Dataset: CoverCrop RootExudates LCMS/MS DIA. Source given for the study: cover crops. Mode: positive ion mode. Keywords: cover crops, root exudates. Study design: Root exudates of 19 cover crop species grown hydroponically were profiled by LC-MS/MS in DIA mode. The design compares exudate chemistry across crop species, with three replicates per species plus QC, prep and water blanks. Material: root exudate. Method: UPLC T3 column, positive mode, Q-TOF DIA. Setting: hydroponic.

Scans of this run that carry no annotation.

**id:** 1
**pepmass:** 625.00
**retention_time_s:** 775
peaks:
89.0601:5.3;133.0864:8.3;144.0769:3.4;177.1128:4.8;201.0471:3.6;279.0935:3.5;532.3582:28.1;532.8599:16.3;
533.3610:5.6;554.3710:100.0;554.6093:3.7;554.8726:59.8;555.3740:20.3;555.8760:5.2;576.3842:84.6;576.8861:51.6;
577.3879:18.4;577.8889:4.3;598.3969:16.2;598.8985:9.6;599.4018:3.5;613.3410:5.4;619.3765:6.5;620.3914:3.8
$$$$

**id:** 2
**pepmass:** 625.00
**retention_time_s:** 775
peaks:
89.0601:5.1;133.0864:7.7;177.1125:4.5;201.0468:3.8;279.0938:4.1;510.3445:4.8;532.3577:42.5;532.8594:24.4;
533.3615:8.1;554.3709:100.0;554.6093:3.7;554.8725:58.8;555.3735:19.7;555.8751:4.9;569.3154:3.3;576.3839:50.9;
576.8854:31.2;577.3868:11.1;598.3962:6.5;598.8987:4.4;613.3412:5.3;619.3766:7.3;620.3834:3.6
$$$$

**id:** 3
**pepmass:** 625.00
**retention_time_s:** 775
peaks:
89.0597:4.9;133.0862:8.5;144.0772:3.4;177.1122:4.5;201.0469:4.5;279.0935:4.7;510.3448:10.3;510.8459:6.2;
532.3575:65.9;532.8594:38.6;533.3607:12.0;554.3707:100.0;554.6091:3.4;554.8724:58.6;555.3737:19.8;555.8752:4.9;
569.3148:4.3;576.3841:33.0;576.8855:19.6;577.3868:6.9;613.3401:6.4;619.3765:11.0;620.3825:5.0
$$$$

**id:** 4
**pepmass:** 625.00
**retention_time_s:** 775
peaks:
89.0601:6.0;133.0864:10.2;177.1122:5.4;201.0469:6.9;279.0935:7.4;510.3450:23.6;510.8465:13.2;511.3486:4.8;
532.3576:100.0;532.8592:58.6;533.3614:18.3;533.8610:4.5;554.3708:95.8;554.8725:56.4;555.3740:18.8;569.3141:5.9;
576.3839:19.6;576.8857:11.9;613.3404:8.4;619.3764:18.7;620.3812:7.8
$$$$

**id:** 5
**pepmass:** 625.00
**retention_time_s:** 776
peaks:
89.0600:5.2;133.0862:9.3;177.1129:5.5;201.0465:6.4;279.0938:6.3;510.3448:36.4;510.8466:20.6;511.3483:5.8;
532.3577:100.0;532.8593:56.2;533.3610:18.2;533.8617:4.7;554.3707:57.7;554.8727:33.3;555.3740:11.6;569.3151:5.5;
576.3836:8.1;576.8862:4.7;613.3411:8.0;619.3764:24.2;620.3805:10.4
$$$$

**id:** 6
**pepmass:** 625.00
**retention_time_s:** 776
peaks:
89.0600:5.3;133.0863:9.7;177.1126:5.4;201.0467:6.9;279.0942:7.1;488.3326:7.5;510.3447:55.1;510.8468:30.1;
511.3489:10.2;532.3578:100.0;532.8598:56.8;533.3610:19.2;554.3705:35.9;554.8722:21.1;555.3734:6.9;569.3140:6.5;
613.3410:8.3;619.3760:35.8;620.3804:14.9
$$$$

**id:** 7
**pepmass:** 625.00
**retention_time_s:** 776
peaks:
89.0602:6.4;100.0763:6.2;133.0865:12.0;177.1130:6.9;201.0467:11.1;279.0933:10.2;488.3323:17.4;488.8342:9.3;
510.3449:87.3;510.8471:50.1;511.3480:15.5;532.3581:100.0;532.8594:55.9;533.3618:18.2;554.3708:22.5;554.8727:12.6;
569.3145:8.5;613.3412:10.8;619.3763:54.0;620.3806:22.3
$$$$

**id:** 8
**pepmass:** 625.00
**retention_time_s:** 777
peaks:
89.0601:6.6;100.0760:6.8;133.0863:11.8;201.0471:12.5;279.0938:12.8;488.3325:30.8;488.8335:15.2;510.3450:100.0;
510.8469:54.9;511.3479:17.0;532.3582:67.9;532.8599:36.6;533.3612:13.1;554.3707:10.5;569.3149:9.1;613.3413:10.7;
619.3765:57.9;620.3806:24.1
$$$$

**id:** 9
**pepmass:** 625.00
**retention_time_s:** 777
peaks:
100.0766:8.4;133.0869:13.2;201.0472:14.1;270.2801:13.8;279.0936:13.3;352.3571:10.2;488.3322:48.2;488.8338:23.4;
489.3355:7.5;510.3449:100.0;510.8469:54.7;511.3492:17.9;532.3583:42.5;532.8603:23.3;533.3610:8.9;569.3159:9.6;
613.3415:10.2;619.3763:54.1;620.3809:22.9
$$$$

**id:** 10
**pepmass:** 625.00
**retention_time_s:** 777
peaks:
100.0758:10.3;133.0865:15.2;201.0465:18.3;270.2792:26.7;279.0936:19.6;352.3576:19.3;466.3191:9.3;488.3316:72.8;
488.8336:38.2;489.3350:12.0;510.3447:100.0;510.8468:54.2;511.3486:17.2;532.3574:23.5;532.8604:14.7;569.3145:10.7;
613.3411:11.4;619.3758:50.9;620.3812:21.0
$$$$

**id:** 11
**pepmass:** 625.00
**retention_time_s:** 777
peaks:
100.0758:14.4;133.0865:18.8;201.0467:23.1;270.2796:39.1;279.0939:23.4;352.3574:31.2;466.3189:21.9;488.3316:100.0;
488.8335:52.0;489.3352:17.8;510.3446:84.2;510.8465:45.0;511.3490:13.0;532.3585:15.8;569.3152:12.1;613.3415:13.1;
619.3767:43.8;620.3804:17.5
$$$$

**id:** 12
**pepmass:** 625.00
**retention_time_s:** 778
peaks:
100.0763:14.1;133.0866:19.6;201.0468:22.9;270.2802:39.0;279.0939:23.6;352.3584:30.9;466.3189:31.0;466.8225:16.0;
488.3326:100.0;488.8338:52.0;489.3361:15.9;510.3452:51.9;510.8468:25.6;569.3146:12.4;613.3414:10.5;619.3762:32.7;
620.3821:13.3
$$$$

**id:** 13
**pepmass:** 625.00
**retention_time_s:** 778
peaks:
100.0758:20.8;133.0858:22.5;177.1122:13.8;201.0466:32.4;270.2798:38.3;279.0939:31.9;352.3579:31.4;466.3189:54.2;
466.8204:26.2;488.3318:100.0;488.8343:53.0;489.3365:18.1;510.3445:31.6;510.8469:15.6;619.3764:34.5;620.3810:14.2
$$$$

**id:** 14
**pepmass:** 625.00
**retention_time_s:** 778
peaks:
100.0765:27.2;133.0865:30.9;201.0467:46.2;270.2798:32.4;279.0939:46.4;352.3575:30.0;413.3239:17.7;466.3192:83.8;
466.8211:47.3;488.3317:100.0;488.8337:50.8;489.3344:17.9;510.3452:20.1;619.3767:41.4
$$$$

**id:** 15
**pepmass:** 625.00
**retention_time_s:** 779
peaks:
100.0759:36.6;133.0864:39.9;177.1126:22.6;201.0467:59.5;270.2801:21.3;279.0936:63.6;281.1906:27.1;423.2148:20.4;
443.3344:23.5;466.3194:100.0;466.8200:50.1;488.3323:71.9;488.8329:36.0;619.3777:51.6;620.3800:21.1
$$$$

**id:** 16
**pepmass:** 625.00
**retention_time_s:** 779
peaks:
100.0763:46.2;117.0906:26.0;133.0860:50.2;177.1123:31.8;201.0468:78.3;279.0938:83.6;281.1902:36.1;413.3234:28.8;
423.2151:26.5;443.3340:26.0;444.3052:28.0;466.3186:100.0;466.8195:48.7;488.3318:45.3;619.3762:63.3;620.3837:30.0
$$$$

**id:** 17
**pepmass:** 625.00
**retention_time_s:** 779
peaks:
100.0761:58.0;133.0866:61.7;177.1130:32.5;201.0469:94.8;279.0938:100.0;281.1897:39.4;413.3233:35.4;423.2162:32.6;
443.3347:34.4;444.3070:40.3;460.3770:32.3;466.3190:83.7;466.8205:42.3;619.3772:76.4
$$$$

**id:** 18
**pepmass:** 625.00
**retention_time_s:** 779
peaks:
100.0763:58.8;124.0869:31.5;133.0860:62.1;177.1120:36.1;201.0468:100.0;279.0941:97.9;281.1905:37.5;413.3235:35.8;
423.2155:35.9;443.3339:32.1;444.3069:36.5;460.3759:38.9;466.3186:51.1;619.3768:77.3;620.3832:34.1
$$$$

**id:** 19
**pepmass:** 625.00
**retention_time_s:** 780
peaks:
89.0602:25.1;100.0759:51.3;117.0917:29.2;133.0862:62.1;177.1125:35.7;201.0466:98.1;279.0937:100.0;281.1895:25.3;
413.3241:28.6;423.2153:30.8;443.3322:27.2;444.3076:30.4;460.3763:39.7;619.3770:83.3;620.3799:34.9
$$$$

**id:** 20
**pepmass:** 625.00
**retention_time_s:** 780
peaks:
89.0599:25.6;100.0764:55.6;117.0912:24.9;133.0866:60.1;177.1126:35.6;201.0469:99.4;279.0942:100.0;413.3236:33.3;
423.2150:31.8;443.3341:29.4;460.3758:31.9;487.3656:27.2;550.5189:42.9;568.5302:39.8;619.3769:99.4;620.3820:42.4
$$$$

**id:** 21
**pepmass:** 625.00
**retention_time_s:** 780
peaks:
89.0603:23.6;100.0756:52.8;117.0910:24.9;124.0873:27.0;133.0863:54.0;177.1126:34.5;201.0467:92.9;279.0937:99.3;
413.3238:28.2;423.2159:32.8;443.3356:31.8;550.5182:60.0;568.5306:66.3;569.5333:24.2;619.3769:100.0;620.3832:45.4
$$$$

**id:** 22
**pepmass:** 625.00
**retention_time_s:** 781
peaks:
89.0601:26.1;100.0764:55.7;117.0913:23.3;124.0866:24.2;133.0862:61.3;177.1127:37.3;201.0467:99.4;279.0938:100.0;
413.3238:28.4;423.2155:29.1;443.3342:31.1;487.3632:21.9;550.5179:93.3;551.5220:34.9;568.5295:87.6;569.5333:29.3;
619.3764:100.0;620.3812:41.4
$$$$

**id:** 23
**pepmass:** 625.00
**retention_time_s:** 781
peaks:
89.0600:27.8;100.0764:46.5;117.0918:22.5;124.0870:23.9;133.0866:58.8;177.1127:31.3;201.0467:85.6;250.1788:27.6;
279.0945:93.2;413.3250:23.7;423.2152:25.1;443.3334:26.0;550.5200:100.0;551.5228:36.9;568.5308:99.3;569.5351:32.1;
617.3626:29.2;619.3765:76.9;620.3796:28.4
$$$$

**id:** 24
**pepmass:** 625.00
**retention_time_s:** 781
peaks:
89.0604:24.8;100.0763:46.8;124.0868:22.3;133.0866:54.4;177.1134:33.3;201.0471:91.1;211.1124:25.2;250.1781:40.0;
279.0942:85.4;413.3236:23.6;423.2142:24.5;443.3340:27.6;550.5186:97.0;551.5225:36.5;568.5305:100.0;569.5332:33.7;
615.3469:26.6;617.3604:53.4;619.3767:57.7;620.3821:23.1
$$$$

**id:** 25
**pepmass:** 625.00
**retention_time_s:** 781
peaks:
89.0598:26.0;100.0762:47.7;124.0872:27.4;133.0868:58.3;177.1124:34.3;201.0471:99.4;211.1123:27.3;250.1778:50.4;
279.0944:100.0;413.3237:25.0;423.2168:34.8;443.3354:28.3;487.3628:21.3;550.5200:97.5;551.5226:33.8;568.5298:94.1;
569.5352:33.6;615.3477:32.4;617.3606:99.4;618.3646:38.7;619.3762:53.9
$$$$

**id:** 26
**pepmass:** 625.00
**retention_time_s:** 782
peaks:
89.0602:17.8;100.0761:34.6;117.0910:15.3;124.0866:13.8;133.0868:38.8;177.1120:20.1;201.0468:59.9;211.1122:23.1;
250.1781:33.1;279.0934:61.9;413.3257:15.8;423.2136:20.9;443.3345:18.4;550.5195:44.2;551.5222:16.8;568.5301:47.5;
569.5334:16.0;579.4240:14.5;615.3458:18.7;617.3600:100.0;618.3644:39.2;619.3738:35.3
$$$$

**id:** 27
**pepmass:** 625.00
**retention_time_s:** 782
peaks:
89.0596:12.8;100.0760:28.5;117.0909:11.2;124.0875:12.9;133.0863:31.3;177.1127:16.0;201.0470:49.8;211.1128:21.9;
250.1776:18.2;279.0942:54.7;413.3243:11.7;423.2149:17.1;443.3339:13.8;550.5188:24.4;568.5303:24.9;579.4235:17.2;
615.3461:12.7;617.3607:100.0;618.3641:38.0;619.3743:29.7;620.3809:10.0
$$$$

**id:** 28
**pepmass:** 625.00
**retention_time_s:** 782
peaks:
89.0598:11.8;100.0759:24.3;117.0913:10.6;124.0868:11.9;133.0864:26.3;177.1132:14.0;201.0467:42.8;211.1131:20.5;
250.1778:10.9;279.0939:42.5;413.3232:8.9;423.2157:17.3;443.3340:12.7;457.3501:8.8;487.3594:9.2;550.5187:12.4;
568.5307:12.6;579.4216:21.6;615.3458:10.2;617.3600:100.0;618.3638:39.1;619.3727:25.9
$$$$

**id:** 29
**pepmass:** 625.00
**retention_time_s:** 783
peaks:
89.0604:14.1;100.0760:26.0;117.0912:10.7;124.0869:13.6;133.0865:31.9;177.1127:15.8;201.0468:46.7;211.1121:19.9;
279.0939:46.4;280.0974:9.0;413.3231:9.7;423.2157:19.1;443.3348:15.7;457.3485:9.5;487.3609:9.2;579.4238:27.9;
580.4280:9.1;617.3608:100.0;618.3638:40.9;619.3745:30.9;620.3773:9.4
$$$$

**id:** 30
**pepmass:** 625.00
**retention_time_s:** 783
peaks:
89.0599:15.6;100.0762:35.7;117.0911:16.5;124.0874:18.4;133.0861:38.1;177.1132:21.0;201.0469:70.3;211.1122:23.3;
279.0941:77.2;280.0978:15.0;413.3244:13.5;423.2159:26.9;443.3334:17.6;457.3502:16.4;487.3610:13.1;579.4225:38.5;
580.4296:12.6;601.4684:16.7;617.3599:100.0;618.3647:41.2;619.3753:44.9;620.3803:14.1
$$$$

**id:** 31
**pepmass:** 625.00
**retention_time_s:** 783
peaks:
89.0598:18.1;100.0760:44.3;117.0913:20.3;124.0870:23.4;133.0860:46.9;177.1127:22.7;201.0468:97.6;211.1128:20.6;
279.0942:100.0;280.0981:17.9;376.3584:16.1;413.3254:18.8;423.2151:32.7;443.3349:26.3;457.3513:18.7;487.3610:16.9;
579.4233:48.6;580.4304:17.3;601.4658:42.8;617.3608:86.0;618.3633:31.3;619.3749:49.5;620.3833:19.8
$$$$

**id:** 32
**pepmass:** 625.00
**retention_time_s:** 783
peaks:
89.0597:22.2;100.0759:46.1;117.0907:20.6;124.0876:22.2;133.0861:46.5;175.1336:15.6;177.1133:24.5;201.0468:100.0;
211.1124:19.9;279.0939:97.1;280.0970:16.2;399.3091:15.0;423.2156:33.8;429.3194:15.5;443.3333:25.8;457.3515:19.7;
487.3624:19.8;557.4396:18.0;579.4236:38.4;601.4651:75.0;602.4689:27.5;617.3620:44.8;618.3634:17.3;619.3762:46.0;
620.3815:16.8
$$$$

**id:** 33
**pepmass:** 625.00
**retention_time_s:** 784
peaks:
89.0603:13.6;100.0759:33.8;117.0911:14.2;124.0878:17.5;133.0865:31.0;175.1327:10.3;177.1130:17.0;201.0466:59.8;
211.1120:12.7;279.0940:61.5;280.0974:10.7;281.1902:10.5;399.3094:10.7;413.3228:10.9;423.2154:24.2;443.3309:22.5;
457.3527:13.0;487.3611:12.5;557.4402:20.6;579.4237:18.5;601.4659:100.0;602.4689:32.3;603.4678:9.9;615.3464:12.3;
617.3608:14.9;619.3788:23.9;620.3851:12.4
$$$$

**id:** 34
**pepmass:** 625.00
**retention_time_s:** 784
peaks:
89.0601:8.1;100.0762:20.2;117.0917:9.5;124.0879:12.0;133.0860:18.4;175.1329:6.2;177.1122:8.7;201.0467:38.8;
211.1122:6.4;279.0941:38.6;280.0978:6.8;281.1905:7.1;413.3230:7.8;423.2151:16.9;443.3308:13.9;457.3509:8.9;
487.3613:7.7;531.3907:6.0;557.4391:23.4;558.4417:7.1;579.4216:9.8;579.4834:8.7;601.4656:100.0;602.4690:33.5;
603.4734:8.9;615.3455:9.7;619.3793:11.3
$$$$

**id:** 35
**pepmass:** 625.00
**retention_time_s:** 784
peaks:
89.0600:7.2;100.0760:15.8;117.0910:7.1;124.0875:7.9;133.0869:15.4;175.1336:6.7;177.1132:7.3;201.0469:31.0;
211.1123:5.4;279.0936:34.6;280.0971:5.9;281.1898:5.1;399.3095:5.3;423.2151:11.3;443.3264:13.8;446.3618:5.6;
457.3530:7.1;487.3624:6.2;513.4136:7.7;557.4399:34.8;558.4414:10.8;579.4840:7.4;601.4655:100.0;602.4693:34.4;
603.4722:8.8;615.3464:9.7;617.4445:5.7;619.3759:7.6
$$$$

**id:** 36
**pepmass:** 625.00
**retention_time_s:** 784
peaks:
89.0605:5.3;100.0761:14.3;117.0916:6.4;124.0870:6.4;133.0861:11.6;175.1330:5.1;177.1123:4.7;201.0466:25.0;
211.1129:4.9;279.0936:25.9;281.1895:5.3;423.2161:9.8;443.3250:12.3;446.3610:7.4;457.3516:5.8;487.3623:5.6;
513.4120:11.4;557.4385:45.4;558.4423:14.1;559.4490:4.0;579.4200:4.6;579.4819:8.6;601.4653:100.0;602.4693:35.5;
603.4741:8.3;615.3470:8.9;617.4373:5.0;619.3763:6.6
$$$$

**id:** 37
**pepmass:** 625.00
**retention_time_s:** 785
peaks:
89.0601:5.4;100.0762:13.9;117.0918:6.9;124.0870:6.7;133.0860:10.8;175.1324:5.3;201.0466:22.8;211.1123:6.3;
279.0937:23.4;281.1897:6.3;423.2143:9.2;441.2999:5.3;443.3272:12.1;446.3608:8.5;457.3517:5.1;461.3032:4.9;
487.3611:5.0;513.4129:21.4;514.4161:5.9;557.4392:67.7;558.4419:20.5;579.4834:7.6;601.4658:100.0;602.4688:34.0;
603.4706:8.0;615.3473:8.1;617.4370:4.9;619.3774:9.3
$$$$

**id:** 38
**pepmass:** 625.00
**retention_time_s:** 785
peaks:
100.0765:14.5;117.0912:7.2;124.0875:6.7;133.0863:9.6;201.0466:26.4;211.1126:8.3;279.0941:25.5;281.1900:9.4;
423.2150:10.4;441.2991:6.9;443.3289:10.1;446.3622:9.1;457.3533:6.1;461.3038:10.4;469.3871:8.8;513.4126:40.5;
514.4156:11.1;543.0994:7.0;557.4391:100.0;558.4421:29.8;559.4447:6.5;579.4847:7.0;601.4652:92.7;602.4694:31.7;
603.3442:6.8;603.4725:7.7;615.3472:7.7;619.3766:10.6
$$$$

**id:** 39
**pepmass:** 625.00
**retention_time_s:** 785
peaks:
100.0759:12.8;117.0916:7.0;124.0872:6.4;133.0863:9.1;201.0466:24.2;211.1118:11.1;279.0938:22.2;281.0509:6.3;
281.1910:10.6;423.2163:7.8;441.2985:6.0;443.3304:8.5;446.3620:7.4;461.3033:15.1;469.3865:16.9;487.4134:6.7;
513.4127:55.8;514.4158:16.0;543.1003:7.8;557.4390:100.0;558.4418:28.6;559.4456:6.6;601.4656:59.8;602.4688:19.5;
603.3438:7.8;603.4745:5.8;615.3456:6.0;619.3770:10.9
$$$$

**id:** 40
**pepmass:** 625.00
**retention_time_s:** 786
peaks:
100.0761:14.7;117.0909:6.8;124.0874:6.5;133.0857:7.7;201.0469:23.5;211.1121:12.9;279.0941:25.4;281.0528:8.5;
281.1898:13.0;423.2147:8.8;425.3595:6.8;441.2982:7.1;443.3317:8.1;457.3516:6.0;461.3032:20.6;469.3862:32.5;
470.3894:8.0;487.4130:8.0;513.4125:83.9;514.4160:24.8;543.0991:9.9;557.4387:100.0;558.4428:30.3;559.4451:6.5;
601.4648:36.7;602.4686:11.5;603.3455:9.3;619.3780:10.8
$$$$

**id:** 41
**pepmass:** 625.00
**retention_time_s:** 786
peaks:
100.0758:14.1;117.0914:7.5;124.0876:6.4;133.0866:6.7;201.0471:23.0;211.1118:13.4;279.0939:22.5;281.0525:6.3;
281.1911:12.4;423.2154:7.5;425.3610:14.7;441.2984:8.3;443.3329:7.4;457.3514:6.0;461.3029:21.0;462.3078:6.1;
469.3867:50.2;470.3905:12.7;487.4152:7.0;513.4128:100.0;514.4174:29.0;543.1012:8.5;557.4396:77.7;558.4427:25.0;
601.4663:18.6;602.4708:6.1;603.3445:8.0;619.3791:7.0
$$$$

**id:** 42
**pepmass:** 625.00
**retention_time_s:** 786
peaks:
100.0763:13.7;117.0910:6.7;124.0872:6.7;133.0861:6.2;175.1336:5.6;201.0467:20.6;211.1122:12.4;279.0938:23.1;
281.1905:11.2;423.2162:7.2;425.3600:22.5;426.3635:5.2;441.2980:8.6;443.3335:6.5;457.3487:5.6;461.3027:19.3;
462.3061:5.1;469.3863:69.5;470.3891:17.4;487.4123:5.2;513.4124:100.0;514.4169:28.0;515.4195:5.6;557.4391:53.7;
558.4427:15.9;601.4662:8.5;603.3464:6.2;619.3785:6.9
$$$$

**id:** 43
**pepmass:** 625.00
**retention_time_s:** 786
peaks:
100.0761:15.5;117.0914:7.7;124.0875:7.8;133.0867:6.6;175.1329:7.5;201.0468:28.6;211.1122:10.7;279.0935:29.2;
280.0972:4.7;281.1903:10.1;399.3087:4.5;423.2151:6.9;425.3597:39.4;426.3630:7.7;429.3728:6.6;441.2974:11.8;
443.3336:8.0;457.3488:6.0;461.3027:15.6;469.3860:87.6;470.3892:22.6;487.3601:5.9;513.4127:100.0;514.4160:28.1;
515.4215:5.9;557.4385:34.2;558.4415:8.7;601.4713:4.8
$$$$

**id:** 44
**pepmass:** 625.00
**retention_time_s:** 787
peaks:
100.0762:17.7;117.0914:9.6;124.0874:8.3;133.0863:6.3;175.1329:6.8;201.0466:30.0;211.1127:8.4;233.1753:5.7;
279.0940:30.2;280.0974:4.9;281.1905:8.5;338.3422:5.5;399.3096:4.9;423.2165:7.4;425.3604:47.8;426.3642:12.1;
429.3719:11.2;441.2978:14.2;443.3327:8.9;457.3486:7.7;461.3029:9.7;469.3863:100.0;470.3893:25.0;487.3599:6.0;
513.4124:81.0;514.4161:22.2;557.4395:18.5;558.4432:5.4
$$$$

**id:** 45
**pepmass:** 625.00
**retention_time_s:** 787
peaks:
100.0760:19.8;117.0914:11.2;124.0876:9.4;133.0865:6.7;175.1334:8.7;186.1242:6.2;201.0467:34.5;211.1120:7.2;
233.1752:6.4;279.0942:34.5;281.1902:7.9;338.3425:7.7;399.3093:5.9;423.2165:6.9;425.3604:64.2;426.3648:14.9;
429.3740:18.5;441.2980:20.8;443.3343:11.7;457.3499:8.8;461.3043:5.8;469.3871:100.0;470.3909:24.5;487.3614:8.1;
513.4132:58.3;514.4159:16.3;524.3607:6.7;557.4399:9.1
$$$$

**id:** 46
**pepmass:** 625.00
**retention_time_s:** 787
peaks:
100.0759:28.7;117.0909:15.7;124.0871:13.6;133.0869:8.9;175.1338:11.8;186.1254:8.6;201.0466:50.5;233.1749:9.8;
279.0941:51.5;338.3424:13.4;399.3091:9.3;413.3246:8.4;423.2156:9.6;425.3606:81.8;426.3640:20.7;429.3729:31.8;
430.3767:9.3;441.2987:38.2;442.3029:10.1;443.3329:16.8;457.3498:14.1;469.3869:100.0;470.3896:24.1;487.3597:9.4;
513.4128:43.6;514.4166:10.8;524.3615:10.0;618.4721:8.0
$$$$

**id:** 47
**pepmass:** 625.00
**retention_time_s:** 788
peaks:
100.0763:49.5;117.0911:25.7;124.0873:20.7;175.1335:22.8;186.1246:15.3;201.0470:87.9;233.1755:14.4;279.0941:90.0;
280.0982:17.9;338.3420:15.8;399.3099:14.2;423.2151:14.3;425.3606:100.0;426.3647:23.9;429.3727:49.5;430.3773:15.3;
441.2986:86.9;442.3005:21.7;443.3328:27.8;448.3750:16.9;457.3491:20.4;469.3869:89.1;470.3909:20.0;487.3614:15.9;
513.4143:35.1;524.3616:18.3;531.3895:14.1;618.4696:18.4
$$$$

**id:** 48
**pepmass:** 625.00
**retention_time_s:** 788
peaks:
100.0763:41.5;117.0913:19.6;124.0873:18.8;149.0238:14.5;175.1323:18.6;186.1242:11.2;201.0466:74.9;233.1762:14.8;
279.0941:78.2;280.0979:12.5;281.1905:12.3;338.3413:12.2;399.3105:12.5;413.3232:11.3;423.2154:11.5;425.3601:54.3;
426.3643:11.5;429.3733:36.4;441.2987:100.0;442.3022:23.2;443.3319:20.5;448.3760:23.3;457.3495:17.5;469.3861:38.6;
487.3600:15.6;513.4133:16.8;524.3613:14.1;618.4723:19.1
$$$$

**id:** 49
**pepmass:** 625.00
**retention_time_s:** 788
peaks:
100.0761:35.9;117.0913:18.4;124.0871:15.7;133.0875:10.8;149.0236:12.4;175.1333:17.4;186.1230:8.6;201.0468:61.5;
211.1123:10.5;233.1759:11.2;279.0937:62.1;280.0966:10.1;281.1898:11.4;354.3753:8.7;399.3082:11.7;413.3242:10.2;
423.2172:8.3;425.3607:23.0;429.3734:22.4;441.2983:100.0;442.3018:27.4;443.3329:20.4;448.3766:26.0;457.3502:16.9;
469.3871:16.3;487.3610:13.1;524.3573:12.8;618.4711:14.6
$$$$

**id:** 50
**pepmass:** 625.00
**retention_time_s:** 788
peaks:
100.0761:31.8;117.0913:16.4;124.0871:15.0;149.0235:12.6;175.1332:14.0;186.1233:8.8;201.0468:49.4;211.1121:9.8;
233.1759:10.6;279.0937:51.6;280.0965:9.3;281.1896:9.7;354.3733:11.4;399.3084:9.0;425.3578:8.7;429.3729:11.6;
441.2980:100.0;442.3016:28.1;443.3308:18.2;448.3758:21.3;457.3499:12.9;469.3881:8.7;487.3598:11.0;524.3591:12.9;
550.5193:8.0;589.4391:7.5;591.4024:8.0;618.4694:9.5
$$$$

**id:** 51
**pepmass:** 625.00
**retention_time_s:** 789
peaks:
100.0763:26.6;117.0913:12.6;124.0871:10.8;149.0240:11.5;175.1338:11.1;186.1243:6.0;201.0468:40.3;211.1120:8.8;
233.1762:7.3;279.0937:38.1;280.0983:7.6;281.1903:9.4;301.0770:5.6;354.3742:11.8;399.3069:6.8;413.3241:6.4;
429.3165:5.5;441.2982:100.0;442.3021:27.3;443.3318:12.3;448.3762:14.6;457.3508:10.9;469.3846:6.6;487.3609:7.8;
524.3605:9.8;531.3877:5.7;589.4424:5.7
$$$$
